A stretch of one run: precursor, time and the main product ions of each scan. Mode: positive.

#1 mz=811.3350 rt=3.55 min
mz_array = [811.3325,634.2200,419.1141,288.1233,274.1095,262.1079,166.0534,154.0847,135.0440,109.0653]
intensity_array = [272,230,225,577,312,999,253,897,535,240]

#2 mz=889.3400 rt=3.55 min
mz_array = [871.3030,674.2253,310.2377,288.1216,274.1023,262.1079,232.0960,180.0666,154.0861,109.0661]
intensity_array = [374,372,999,695,313,709,293,382,293,343]

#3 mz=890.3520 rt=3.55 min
mz_array = [871.2937,759.1980,570.1334,310.2418,288.1240,262.1040,180.0653,154.0863,135.0477,109.0658]
intensity_array = [557,533,594,767,820,999,798,977,526,738]

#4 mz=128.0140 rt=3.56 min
mz_array = [103.0506]
intensity_array = [999]

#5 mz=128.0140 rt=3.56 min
mz_array = [103.0541,91.0541]
intensity_array = [999,981]

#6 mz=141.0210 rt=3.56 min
mz_array = [128.0580,127.0554,125.0489,123.0463,115.0566,115.0492,101.0400,99.0112,95.0522,67.0535]
intensity_array = [237,647,156,403,999,196,171,257,742,505]

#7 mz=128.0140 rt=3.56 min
mz_array = [128.0624,128.0358,127.0763,127.0529]
intensity_array = [999,7,8,40]

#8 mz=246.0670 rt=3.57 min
mz_array = [232.0940,231.0899,138.0546,136.0761]
intensity_array = [248,999,328,250]

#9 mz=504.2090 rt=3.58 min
mz_array = [487.2433,472.2004,392.1519,391.1487,373.1279,371.1221,353.1109,347.1483,200.1269,116.1073]
intensity_array = [226,945,291,999,451,485,323,283,313,619]

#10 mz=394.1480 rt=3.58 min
mz_array = [369.0902,368.0841,367.0803,366.0735,351.0849,339.0852,325.0681,324.0617,323.0542,297.0744]
intensity_array = [120,201,999,87,105,148,125,232,104,118]

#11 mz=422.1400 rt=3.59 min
mz_array = [407.0749,390.1515,362.1524,352.0930,351.0833,337.1391,325.1169,323.0888,286.1050,277.0672]
intensity_array = [521,999,550,254,410,283,274,542,441,698]

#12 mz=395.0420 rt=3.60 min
mz_array = [369.0929,368.0851,367.0814,366.0730,351.0858,339.0870,325.0695,324.0625,323.0566,297.0757]
intensity_array = [100,228,999,82,108,140,119,279,116,122]

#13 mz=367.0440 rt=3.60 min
mz_array = [339.0865,338.0772,325.0668,324.0627,323.0550,321.0763,297.0751,296.0670,295.0601,279.0645]
intensity_array = [395,181,262,999,267,326,641,509,377,172]

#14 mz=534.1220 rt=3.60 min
mz_array = [489.1221,488.1352,436.0737,435.0710,395.0755,367.0813,351.0853,341.1016,323.0882,140.0705]
intensity_array = [266,306,268,999,188,650,207,207,182,266]

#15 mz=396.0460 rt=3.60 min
mz_array = [369.0937,368.0844,367.0814,351.0849,339.0849,325.0680,324.0634,323.0543,297.0752,296.0670]
intensity_array = [145,320,999,136,154,158,293,115,138,95]

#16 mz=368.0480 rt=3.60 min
mz_array = [339.0863,325.0672,324.0628,323.0553,321.0754,297.0750,296.0666,295.0593,279.0659,269.0802]
intensity_array = [373,322,999,226,331,675,628,342,239,204]

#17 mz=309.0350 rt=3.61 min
mz_array = [295.0607,294.2428,293.0801,292.1042,291.1049,290.1017,283.0945,281.0803,253.0867,230.0796]
intensity_array = [44,253,47,81,374,999,44,86,54,123]

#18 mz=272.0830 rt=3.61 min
mz_array = [258.0756,257.1035,255.1062,254.0461,244.1322,232.0952,230.0930,216.1309,166.0478,109.0633]
intensity_array = [604,893,601,687,666,665,809,833,999,798]

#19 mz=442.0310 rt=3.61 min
mz_array = [425.0623,424.0493,414.0631,396.0517,386.0305,358.0374,357.0290,340.0272,330.0416,219.1027]
intensity_array = [186,999,559,229,299,469,327,588,404,308]

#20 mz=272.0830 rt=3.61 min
mz_array = [257.1058,257.0503,256.0671,254.0452,244.1264,243.1146,243.0649,234.0295,166.0513,137.0598]
intensity_array = [287,384,485,999,510,371,290,272,360,316]

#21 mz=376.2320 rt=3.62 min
mz_array = [359.2631,358.2602,357.1774,346.1841,341.2524,340.2476,330.2628,316.0265,312.2538,294.2424]
intensity_array = [211,999,235,184,168,534,569,292,600,766]

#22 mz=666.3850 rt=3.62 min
mz_array = [455.2337,454.2331,360.0528,292.1729,291.1710,194.1181,136.0749,135.0441,86.0965,70.0645]
intensity_array = [127,248,160,226,999,283,157,116,132,142]

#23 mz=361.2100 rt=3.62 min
mz_array = [361.2059,344.1135,321.0241,320.0191,288.2163,287.2123,278.9941,247.1883,247.0547,246.1725]
intensity_array = [221,155,168,456,211,999,484,150,188,189]

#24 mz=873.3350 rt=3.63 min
mz_array = [857.2839,759.2162,702.2189,684.2009,565.1882,564.1863,395.0842,262.1071,180.0642,154.0858]
intensity_array = [407,279,264,632,422,999,278,306,397,644]

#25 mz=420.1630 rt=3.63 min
mz_array = [405.0606,404.2655,403.2667,402.1587,379.2289,378.2085,378.1381,326.1412,324.1258,222.0636]
intensity_array = [817,510,869,999,528,832,490,515,551,497]

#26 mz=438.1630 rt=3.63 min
mz_array = [438.1614,424.0463,422.1736,421.2750,351.1737,326.1075,325.1041,267.0947,219.1007,203.0696]
intensity_array = [489,365,372,324,401,305,999,510,369,329]

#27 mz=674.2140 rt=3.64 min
mz_array = [674.2065,657.1964,656.1906,643.2240,487.1706,485.1087,302.1559,288.1252,154.0874,135.0467]
intensity_array = [322,236,234,215,289,999,318,247,254,215]

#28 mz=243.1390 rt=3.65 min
mz_array = [231.0880,229.0484,228.1619,215.1554,200.1301,188.1263,187.1227,172.0997]
intensity_array = [37,226,168,38,40,100,999,39]

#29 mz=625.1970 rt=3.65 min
mz_array = [625.2001,593.1794,513.1035,456.1634,422.0858,328.1175,286.1075,248.0923,154.0848,149.0605]
intensity_array = [999,336,335,395,311,453,330,319,343,312]

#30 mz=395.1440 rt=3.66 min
mz_array = [369.0951,368.0844,367.0798,355.1626,351.0888,341.0998,327.0865,323.0900,321.2182,253.0936]
intensity_array = [999,340,697,798,659,265,297,414,473,337]

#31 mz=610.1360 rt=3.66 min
mz_array = [592.1257,455.0757,454.0711,453.0698,439.0480,427.0836,425.0690,381.0766,357.0780,341.0474]
intensity_array = [229,305,999,272,140,380,202,141,225,118]

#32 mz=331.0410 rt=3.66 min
mz_array = [316.1482,250.1245,249.1224,233.1001,232.0970]
intensity_array = [41,136,999,76,801]

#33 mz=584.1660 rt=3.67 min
mz_array = [568.1855,566.1528,551.2609,415.1046,413.0870,395.0710,351.0894,299.0522,227.1735,86.0954]
intensity_array = [385,220,241,656,999,249,212,197,202,250]

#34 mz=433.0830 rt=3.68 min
mz_array = [418.1327,417.0595,404.1482,305.0652,263.0542,252.0585,251.0544,181.0487,171.0658,153.0536]
intensity_array = [151,470,295,184,400,164,999,199,404,188]

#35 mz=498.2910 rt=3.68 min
mz_array = [480.1604,398.1191,385.0915,339.2259,302.1397,293.1720,226.1452,208.1326,180.0644,135.0446]
intensity_array = [225,891,237,257,244,314,568,999,295,347]

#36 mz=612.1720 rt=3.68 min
mz_array = [593.1251,499.0859,456.0710,455.0759,454.0676,428.0869,427.0823,388.2222,288.1215,154.0862]
intensity_array = [397,536,513,999,529,536,436,351,498,479]

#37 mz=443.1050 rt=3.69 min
mz_array = [415.1327,414.0950,413.0841,248.0916,222.1204,221.1182,221.0822,219.1010,179.1053,151.0388]
intensity_array = [506,215,330,345,303,999,225,874,211,847]

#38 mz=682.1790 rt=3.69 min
mz_array = [682.1733,653.2252,652.1678,582.1163,571.1823,565.0938,482.1162,481.1084,457.1216,227.1723]
intensity_array = [999,39,24,55,26,31,22,121,36,25]

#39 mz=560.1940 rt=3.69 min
mz_array = [545.2292,543.1412,450.0854,449.0894,408.1499,309.0779,288.1194,216.1021,180.0684,154.0866]
intensity_array = [394,420,432,999,410,392,475,726,390,410]

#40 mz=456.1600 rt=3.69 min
mz_array = [456.1634,440.1671,422.1599,304.1172,301.1056,287.1079,286.1073,216.1013,205.0496,137.0603]
intensity_array = [94,72,60,56,73,149,999,63,55,59]

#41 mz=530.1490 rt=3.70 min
mz_array = [499.1434,498.1395,439.1215,438.1183,406.0907,400.1020,392.0754,368.0743,364.0799,362.1017]
intensity_array = [124,414,231,999,185,135,270,336,293,134]

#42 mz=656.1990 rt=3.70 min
mz_array = [625.2013,610.1925,594.1816,593.1758,548.1923,543.1165,497.1083,485.1090,457.1140,422.0883]
intensity_array = [437,376,497,999,215,696,580,483,284,490]

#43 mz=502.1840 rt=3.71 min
mz_array = [486.2117,484.1900,473.1994,472.1960,442.2359,442.1888,391.1473,373.1267,347.1472,219.1010]
intensity_array = [313,142,154,999,213,144,247,505,231,337]

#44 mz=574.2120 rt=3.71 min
mz_array = [557.1461,543.1947,542.1979,541.2171,515.2078,514.2040,482.1803,395.0758,288.1196,135.0440]
intensity_array = [265,235,806,320,295,999,288,310,264,255]

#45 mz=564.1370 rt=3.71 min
mz_array = [564.1358,395.0751,379.0773,367.0806,352.0930,351.0853,339.0831,323.0902,309.0749,170.0823]
intensity_array = [444,539,340,573,346,999,294,280,350,387]

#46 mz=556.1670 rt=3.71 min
mz_array = [556.1691,540.1809,398.1021,384.1186,384.0991,330.1800,324.0857,288.1284,233.1282,154.0859]
intensity_array = [399,259,196,287,216,999,215,171,245,174]

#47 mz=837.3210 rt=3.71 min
mz_array = [357.1753,288.1258,274.1020,262.1074,180.0672,166.0498,154.0884,140.0692,135.0440,109.0650]
intensity_array = [570,954,544,999,630,494,654,625,733,584]

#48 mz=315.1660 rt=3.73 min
mz_array = [301.1872,300.1834,299.1750,260.1472,259.1443,243.1806,242.1777,241.1704,227.1543,200.1305]
intensity_array = [176,999,54,139,877,112,636,96,224,116]

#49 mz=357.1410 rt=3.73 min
mz_array = [341.1056,341.0457,339.0818,326.1026,315.0715,312.2558,303.0665,298.1070,274.1040,255.1097]
intensity_array = [244,994,176,500,178,282,280,239,999,905]

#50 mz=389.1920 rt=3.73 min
mz_array = [345.1008,330.2148,329.2105,317.1008,311.1997,293.1902,273.1471,247.1687,229.1602,211.1466]
intensity_array = [91,227,999,58,111,141,118,271,76,73]

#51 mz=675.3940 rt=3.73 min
mz_array = [657.1927,656.2005,610.1896,550.2037,543.1116,497.1097,485.1066,341.2008,159.0940,70.0642]
intensity_array = [445,498,899,371,471,485,999,336,363,353]

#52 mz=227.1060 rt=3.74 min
mz_array = [227.1053,211.0432,211.0288,199.1238,199.0786,197.1082,188.0656,187.0848,163.0026,133.0644]
intensity_array = [999,115,94,222,170,109,475,108,111,95]

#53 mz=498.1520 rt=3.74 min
mz_array = [480.1606,399.1235,398.1201,381.0945,355.1141,208.1320,135.0436]
intensity_array = [73,251,999,114,45,48,32]

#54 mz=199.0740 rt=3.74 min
mz_array = [199.0751,183.0804,181.0688,180.0649,172.0725,171.0759,170.0636,160.0744,158.0586,138.0553]
intensity_array = [936,156,209,999,195,154,94,123,146,114]

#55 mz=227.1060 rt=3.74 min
mz_array = [227.1081,211.0752,211.0385,201.0905,201.0578,189.0656,188.0710,187.0862,185.0979,133.0668]
intensity_array = [999,112,121,95,95,161,389,202,99,146]

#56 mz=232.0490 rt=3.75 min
mz_array = [217.0713,217.0486,216.0646,215.0360,214.0863,204.1004,188.0701,187.0927,187.0822,160.0736]
intensity_array = [159,89,999,94,294,85,832,73,87,119]

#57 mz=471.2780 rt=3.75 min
mz_array = [397.0555,372.2145,371.2204,325.0688,324.2159,323.0578,301.1101,300.1243,154.0853,135.0426]
intensity_array = [268,220,999,229,190,208,264,189,179,197]

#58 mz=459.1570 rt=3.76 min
mz_array = [440.1710,422.1640,301.1081,300.0495,287.1098,286.1072,205.0492,170.0597,137.0602,95.0489]
intensity_array = [53,39,51,103,286,999,78,44,52,58]

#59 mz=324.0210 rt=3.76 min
mz_array = [309.0755,299.0899,297.0738,296.0668,295.0978,295.0576,286.1052,284.1262,268.0703,264.1574]
intensity_array = [999,184,455,926,173,258,168,261,251,163]

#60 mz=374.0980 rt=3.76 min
mz_array = [359.1673,357.2579,357.2133,356.1133,346.1300,331.1498,315.2376,313.1582,271.2176,231.1870]
intensity_array = [609,395,554,415,649,669,431,764,869,999]

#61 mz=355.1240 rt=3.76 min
mz_array = [339.1957,339.0952,338.2291,326.1059,314.1566,295.1665,292.2229,272.0869,253.0943,222.0953]
intensity_array = [365,247,223,427,346,213,221,999,711,307]

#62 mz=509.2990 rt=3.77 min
mz_array = [494.2657,494.2038,492.1386,398.1142,353.0820,345.2582,342.0944,288.1169,258.1490,140.0708]
intensity_array = [589,555,567,997,586,999,634,957,691,524]

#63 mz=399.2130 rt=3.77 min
mz_array = [399.2160,385.1753,383.0699,382.2512,382.1617,363.2302,356.2748,355.1743,245.0842,194.1155]
intensity_array = [999,380,477,687,438,456,497,425,436,739]

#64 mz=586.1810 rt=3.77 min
mz_array = [586.1750,569.1708,568.1797,484.1963,470.1823,409.0885,353.0983,347.1099,329.1001,154.0855]
intensity_array = [676,389,420,999,803,353,397,397,593,357]

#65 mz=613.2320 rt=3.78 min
mz_array = [613.2398,595.2230,499.0853,487.1700,456.1558,438.1510,354.1333,288.1216,180.0645,154.0872]
intensity_array = [999,963,857,719,807,935,586,905,874,639]

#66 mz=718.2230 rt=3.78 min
mz_array = [718.2154,702.1990,701.2051,700.1985,654.1956,545.1374,544.1340,543.1252,497.1152,135.0437]
intensity_array = [829,268,647,999,117,113,216,705,110,115]

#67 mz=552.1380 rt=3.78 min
mz_array = [521.1880,512.1837,408.0967,395.0780,368.0856,367.0793,352.0879,339.0869,324.0651,140.0704]
intensity_array = [238,112,106,286,231,999,116,102,122,173]

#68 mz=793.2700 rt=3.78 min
mz_array = [775.2294,714.2106,495.1215,288.1219,262.1070,222.0756,180.0665,154.0844,135.0458,109.0631]
intensity_array = [262,231,406,509,999,254,420,295,287,223]

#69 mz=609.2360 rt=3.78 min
mz_array = [609.2371,499.0857,456.1636,454.0708,430.1864,412.1708,343.0813,288.1184,262.1113,180.0662]
intensity_array = [999,388,497,651,397,329,371,533,310,414]

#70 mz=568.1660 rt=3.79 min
mz_array = [568.1661,550.1689,398.1038,369.0898,357.2526,353.1012,327.0884,313.0732,172.0976,154.0877]
intensity_array = [459,348,347,365,872,439,334,340,454,999]

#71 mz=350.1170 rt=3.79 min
mz_array = [333.0698,332.1857,323.0895,321.0783,309.0764,290.1386,267.0617,222.0779,180.0652,154.0854]
intensity_array = [256,241,367,308,355,882,242,477,999,450]

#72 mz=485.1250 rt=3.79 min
mz_array = [485.1203,468.1723,373.1248,273.2172,259.2024,227.1772,199.1804,185.1651,160.1323,86.0967]
intensity_array = [193,200,501,236,246,214,373,481,447,999]

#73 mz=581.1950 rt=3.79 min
mz_array = [566.1610,564.1504,425.0809,413.0843,395.0716,367.0799,309.0747,257.1860,211.1426,140.0740]
intensity_array = [258,236,231,999,233,328,221,371,334,226]

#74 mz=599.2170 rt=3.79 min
mz_array = [570.1926,442.1576,424.1609,351.0888,288.1221,274.1133,180.0646,154.0858,140.0718,109.0673]
intensity_array = [999,921,573,635,872,568,964,559,616,737]

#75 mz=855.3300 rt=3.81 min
mz_array = [837.2932,666.1943,288.1205,262.1124,248.0891,180.0660,154.0882,140.0704,135.0466,109.0639]
intensity_array = [417,367,999,502,365,691,560,425,411,425]

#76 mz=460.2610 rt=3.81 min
mz_array = [443.2838,442.2803,414.2847,400.2686,382.2589,378.2001,364.2475,354.2631,338.2689,336.2541]
intensity_array = [273,999,173,312,270,213,104,217,128,128]

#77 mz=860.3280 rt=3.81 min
mz_array = [841.2852,684.2003,671.1919,670.1880,505.1480,447.1086,288.1227,154.0865,140.0710,135.0418]
intensity_array = [687,778,602,963,521,597,651,726,807,999]

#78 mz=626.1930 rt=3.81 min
mz_array = [609.2415,513.0983,456.1660,456.0994,455.0887,438.1578,328.1165,317.0988,180.0658,135.0424]
intensity_array = [999,562,794,533,557,708,560,519,571,519]

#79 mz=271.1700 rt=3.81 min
mz_array = [271.1670,258.1736,255.0605,253.0795,244.1329,243.1020,234.1124,230.1181,229.1280,217.1325]
intensity_array = [76,290,72,199,90,67,999,87,71,188]

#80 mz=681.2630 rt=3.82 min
mz_array = [681.2729,664.2450,494.1502,288.1227,262.1105,262.0980,165.0535,154.0855,135.0417,95.0478]
intensity_array = [810,634,424,999,466,461,443,606,548,490]

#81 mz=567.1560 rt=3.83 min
mz_array = [396.0776,395.0745,369.0884,368.0837,367.0811,339.0852,325.0690,324.0623,323.0554,154.0863]
intensity_array = [88,313,68,266,999,75,63,124,70,103]

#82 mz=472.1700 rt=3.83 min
mz_array = [454.1866,302.1100,301.1091,300.1219,275.1283,165.0539,137.0594,135.0448,109.0648,95.0498]
intensity_array = [239,202,999,820,269,226,281,525,198,161]

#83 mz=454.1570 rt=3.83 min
mz_array = [436.1706,301.1046,300.1216,288.1228,275.1270,219.1000,180.0643,137.0600,135.0438,109.0647]
intensity_array = [320,859,599,252,999,473,333,571,610,920]

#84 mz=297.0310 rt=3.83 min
mz_array = [285.0987,281.0801,281.0412,279.0633,272.1275,271.0576,269.0817,268.0706,251.0713,226.1479]
intensity_array = [362,999,392,343,323,609,862,544,372,313]

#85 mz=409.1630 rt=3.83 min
mz_array = [394.1531,393.0610,391.0408,390.2856,369.1947,367.1570,363.1905,297.0782,296.1099,250.1061]
intensity_array = [149,152,188,198,219,332,345,157,739,999]

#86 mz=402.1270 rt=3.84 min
mz_array = [387.0399,385.2079,385.1672,384.1037,383.2234,376.1487,372.1044,370.1189,343.2256,289.0709]
intensity_array = [674,559,594,709,940,858,608,999,626,571]

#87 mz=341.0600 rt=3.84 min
mz_array = [341.0581,325.0744,324.0876,323.1946,323.0876,299.1048,298.0814,297.0758,241.1731,224.0923]
intensity_array = [308,543,347,627,450,292,999,733,444,358]

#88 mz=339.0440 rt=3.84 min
mz_array = [323.2002,323.0915,323.0587,311.0896,310.0862,298.0836,297.0751,269.0787,241.1664,224.0892]
intensity_array = [353,381,341,328,536,613,999,315,349,268]

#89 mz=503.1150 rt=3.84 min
mz_array = [486.1900,472.1990,433.1188,402.1534,393.0586,391.0450,388.1372,349.0693,323.0890,135.0450]
intensity_array = [575,566,546,515,571,999,525,715,908,686]

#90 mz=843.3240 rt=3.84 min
mz_array = [825.2903,564.1859,517.1160,384.1163,289.1235,288.1190,274.1053,262.0986,180.0658,154.0852]
intensity_array = [702,831,665,877,905,999,921,637,795,637]

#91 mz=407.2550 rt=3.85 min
mz_array = [369.1939,367.1580,363.1893,328.0624,296.1150,251.1094,251.0847,250.1059,232.0938,111.0543]
intensity_array = [286,770,537,349,999,260,297,920,232,722]

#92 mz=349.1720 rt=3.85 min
mz_array = [334.1920,334.1198,333.1883,332.1852,331.2003,321.0726,267.0655]
intensity_array = [32,49,237,999,307,45,193]

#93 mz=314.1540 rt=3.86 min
mz_array = [297.1881,296.1858,278.1728,276.0294,253.0186,235.0044,226.1436,208.1702,196.0967,152.0720]
intensity_array = [207,999,177,162,84,274,199,135,74,57]

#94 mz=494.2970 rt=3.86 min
mz_array = [481.1352,442.1176,442.0930,441.1081,414.0999,413.1119,400.1009,399.1003,386.0710,251.0228]
intensity_array = [153,117,100,377,999,176,147,407,147,127]

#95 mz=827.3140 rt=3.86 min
mz_array = [827.3087,811.2743,810.2761,391.1148,288.1210,262.1074,180.0668,154.0865,135.0418,109.0646]
intensity_array = [628,697,624,467,999,730,547,647,457,691]

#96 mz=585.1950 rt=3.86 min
mz_array = [585.1870,566.1555,415.0981,413.0861,396.0745,395.0733,368.0822,367.0774,353.1014,154.0860]
intensity_array = [851,420,572,930,419,804,439,999,517,416]

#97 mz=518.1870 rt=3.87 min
mz_array = [502.1430,366.1029,365.1013,360.1067,351.0865,350.0756,349.0699,345.0614,323.0901,318.0587]
intensity_array = [232,231,786,477,267,198,581,213,999,300]

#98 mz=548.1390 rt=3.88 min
mz_array = [504.1642,503.1350,502.1495,436.0735,435.0701,379.0819,367.0805,351.0851,323.0888,309.0750]
intensity_array = [248,463,449,302,999,370,454,497,333,436]

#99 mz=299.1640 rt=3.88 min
mz_array = [299.1643,283.0982,283.0562,281.0776,271.0973,271.0611,270.0860,257.0853,256.0937,256.0682]
intensity_array = [794,281,509,648,304,999,269,373,332,394]

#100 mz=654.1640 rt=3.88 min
mz_array = [654.1631,623.1376,622.1378,527.0562,511.0613,510.0582,509.0524,485.1053,477.1364,341.0990]
intensity_array = [811,93,308,86,107,269,999,148,134,77]

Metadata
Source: Lecanicillium psalliotae
Acquired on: Xevo TQ MS
Sample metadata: strain: H35; medium: brown rice
Study: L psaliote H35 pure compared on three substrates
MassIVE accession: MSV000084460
